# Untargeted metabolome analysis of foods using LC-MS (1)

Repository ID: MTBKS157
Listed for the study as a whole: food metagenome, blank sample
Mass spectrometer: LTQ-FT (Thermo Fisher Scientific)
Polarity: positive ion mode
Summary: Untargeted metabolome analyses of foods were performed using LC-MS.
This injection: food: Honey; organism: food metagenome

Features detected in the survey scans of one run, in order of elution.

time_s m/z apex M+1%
2781 767.299 1.4e4 -
2782 387.162 3.4e4 18
2782 783.271 2.4e4 36
2782 347.123 2.1e4 22
2782 690.568 1.6e4 -
2782 746.381 1.6e4 33
2782 388.196 1.5e4 -
2784 350.217 2.6e4 -
2784 403.136 1.7e4 19
2784 329.159 1.4e4 24
2788 992.542 2.2e4 55
2788 957.505 1.5e4 63
2790 651.410 1.5e4 43
2798 325.113 2.7e4 -
2801 894.529 1.8e4 42
2803 613.839 1.6e4 -
2809 611.196 5.5e4 28
2816 387.162 3.6e4 14
2816 690.578 1.6e4 -
2816 613.847 1.6e4 -
2816 345.180 1.6e4 26
2817 382.207 7.2e4 -
2821 345.180 1.5e4 26
2822 690.553 1.7e4 -
2822 403.136 1.6e4 23
2826 367.165 2.0e4 30
2827 613.826 1.7e4 -
2834 329.159 1.6e4 -
2836 517.133 3.3e4 28
2838 364.196 2.3e4 17
2841 348.201 1.8e4 18
2841 329.159 1.6e4 22
2841 331.175 1.5e4 18
2841 409.185 1.3e4 22
2852 444.222 1.6e4 23
2852 427.196 1.4e4 23
2876 369.152 1.5e4 -
2878 364.196 2.9e4 18
2884 329.159 1.7e4 14
2884 690.541 1.4e4 -
2895 241.143 2.2e4 -
2895 690.552 1.4e4 -
2895 613.826 1.4e4 -
2900 241.143 3.8e4 14
2900 632.259 1.4e4 37
2901 613.798 1.4e4 -
2901 306.133 1.4e4 26
2905 690.526 1.5e4 -
2909 430.185 7.2e4 24
2914 325.113 2.4e4 -
2918 251.118 2.8e4 17
2922 657.311 5.3e4 39
2922 715.314 2.9e4 38
2922 385.126 1.7e4 23
2923 369.152 4.7e4 15
2923 329.159 2.9e4 19
2923 747.251 2.9e4 37
2923 731.278 1.5e4 38
2927 347.123 1.5e4 21
2927 690.544 1.4e4 -
2927 613.818 1.4e4 -
2932 613.808 1.7e4 -
2932 690.531 1.6e4 -
2936 263.128 3.7e4 16
2942 690.552 1.3e4 -
2944 281.138 1.5e4 -
2947 690.528 1.3e4 -
2951 690.541 1.5e4 -
2951 613.818 1.5e4 -
2958 613.827 1.4e4 -
2965 454.186 1.8e4 -
2965 613.809 1.4e4 -
2971 414.045 1.6e4 -
2993 690.551 1.6e4 -
2993 613.825 1.5e4 -
2995 242.145 1.5e4 17
2997 613.848 1.4e4 -
2999 690.572 1.9e4 -
2999 613.841 1.8e4 -
2999 282.170 1.7e4 -
3006 366.212 3.3e4 15
3006 613.816 1.8e4 -
3008 690.530 1.8e4 -
3008 313.164 1.8e4 21
3008 613.807 1.7e4 -
3008 371.167 1.6e4 15
3008 268.190 1.5e4 16
3013 690.515 1.6e4 -
3013 613.792 1.5e4 -
3015 268.191 2.5e4 19
3015 613.786 1.5e4 -
3019 241.143 3.4e4 -
3021 533.165 1.6e4 31
3024 613.799 1.5e4 -
3024 690.521 1.4e4 -
3028 690.538 1.4e4 -
3032 992.541 3.1e4 66
3033 325.113 2.2e4 -
3039 353.123 5.4e4 18
3047 454.186 3.8e4 26
3053 325.113 2.3e4 -
3064 325.113 2.1e4 -
3065 613.799 1.4e4 -
3067 223.132 1.4e4 27
3071 223.133 2.5e4 15
3095 646.275 2.5e4 40
3095 381.181 1.8e4 21
3097 353.123 7.6e4 15
3097 325.113 2.3e4 16
3105 430.186 2.4e4 23
3105 613.802 1.4e4 -
3118 454.186 3.8e4 26
3131 373.212 3.6e4 24
3135 453.336 4.7e4 30
3135 835.444 2.9e4 38
3135 795.452 2.5e4 44
3135 813.463 1.4e4 54
3137 489.357 4.9e4 32
3137 471.347 2.3e4 33
3163 690.539 1.4e4 -
3168 616.265 2.5e4 32
3174 381.180 1.9e4 26
3176 646.275 4.3e4 36
3191 975.515 1.6e4 -
3205 454.186 2.4e4 28
3213 975.515 2.7e4 57
3215 600.270 2.3e4 35
3215 992.542 2.3e4 53
3236 690.534 1.9e4 -
3236 381.180 1.9e4 -
3238 630.280 1.4e4 -
3242 613.804 2.1e4 -
3242 605.238 1.7e4 37
3242 789.168 1.6e4 -
3243 455.136 6.4e4 22
3243 401.217 3.0e4 -
3243 425.175 2.5e4 26
3243 690.522 2.1e4 -
3243 296.058 1.6e4 -
3243 552.424 1.3e4 -
3245 201.111 7.9e4 20
3245 600.270 2.5e4 37
3245 613.811 1.8e4 -
3245 789.178 1.4e4 -
3247 454.128 3.5e4 12
3247 439.163 1.8e4 30
3247 619.227 1.4e4 29
3249 337.084 1.4e4 21
3249 296.058 1.4e4 -
3254 690.550 1.6e4 -
3254 613.824 1.6e4 -
3267 325.113 1.9e4 12
3279 454.186 2.3e4 28
3283 978.435 1.6e4 55
3283 613.805 1.3e4 -
3286 325.113 2.1e4 -
3306 690.528 1.7e4 -
3310 789.169 1.3e4 -
3314 306.170 5.9e4 -
3316 613.800 1.6e4 -
3318 690.516 1.5e4 -
3319 613.790 1.4e4 -
3323 690.537 1.5e4 -
3327 613.820 1.4e4 -
3329 356.112 2.2e4 18
3334 697.379 1.6e4 32
3336 535.326 2.8e4 37
3336 613.824 1.3e4 -
3338 690.549 1.4e4 -
3340 265.143 1.3e4 -
3341 813.462 6.2e4 48
3341 489.357 4.5e4 33
3341 453.336 2.8e4 35
3341 651.410 1.8e4 35
3341 835.444 1.5e4 39
3341 471.347 1.3e4 33
3343 408.180 1.6e4 24
3347 645.315 3.0e4 35
3347 203.128 2.0e4 17
3347 459.167 1.7e4 19
3351 339.100 1.4e4 14
3359 690.519 1.4e4 -
3364 606.257 4.3e4 34
3366 622.231 1.9e4 35
3372 325.113 2.1e4 11
3382 614.285 2.4e4 44
3393 247.131 2.2e4 -
3393 265.138 1.6e4 -
3398 831.362 7.7e4 50
3398 690.511 2.7e4 -
3398 613.787 2.7e4 -
3398 568.238 2.4e4 18
3398 789.151 1.9e4 -
3398 1127.627 1.7e4 -
3398 552.413 1.5e4 -
3398 1122.356 1.5e4 -
3398 847.059 1.3e4 -
3398 1125.864 1.3e4 -
3400 529.267 5.0e4 26
3400 613.804 2.7e4 -
